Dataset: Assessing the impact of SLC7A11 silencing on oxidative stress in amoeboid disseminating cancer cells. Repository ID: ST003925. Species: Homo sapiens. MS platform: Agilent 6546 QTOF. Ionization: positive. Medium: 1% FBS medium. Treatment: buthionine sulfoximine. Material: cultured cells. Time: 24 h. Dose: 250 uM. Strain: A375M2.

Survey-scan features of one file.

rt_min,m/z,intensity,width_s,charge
9.83,481.260,7.2e5,5,1
9.83,476.304,1.3e5,5,1
9.85,174.184,5.2e4,5,1
9.88,180.062,1.6e5,38,-
9.92,565.280,3.0e5,6,1
9.95,215.124,3.5e4,8,-
9.97,212.088,2.9e5,5,1
10.00,300.215,6.6e4,4,1
10.02,525.286,7.1e5,5,1
10.02,520.330,1.4e5,5,1
10.02,301.247,6.5e4,5,1
10.05,416.226,8.8e4,5,1
10.08,609.306,3.4e5,5,1
10.08,604.350,4.8e4,5,1
10.12,460.251,4.2e4,4,1
10.17,416.226,6.9e4,5,1
10.19,569.312,5.6e5,5,1
10.19,181.096,4.4e5,5,1
10.19,229.099,3.8e5,5,1
10.19,564.356,1.4e5,5,1
10.19,275.104,1.4e5,6,1
10.19,297.086,1.3e5,6,1
10.19,295.125,4.7e4,5,1
10.20,475.323,1.6e5,4,1
10.24,653.332,2.9e5,5,1
10.24,648.376,6.6e4,5,1
10.24,338.161,5.2e4,5,2
10.25,211.143,6.4e6,5,1
10.25,257.148,1.1e6,5,1
10.25,143.081,4.0e5,5,1
10.25,155.081,1.4e5,5,1
10.25,279.130,9.8e4,5,1
10.25,318.141,9.7e4,5,1
10.25,301.112,6.9e4,5,1
10.25,115.086,4.2e4,5,1
10.25,471.058,3.9e4,5,1
10.27,101.070,5.0e4,5,-
10.27,229.153,4.2e4,5,1
10.32,613.337,4.4e5,5,1
10.32,608.382,1.1e5,5,1
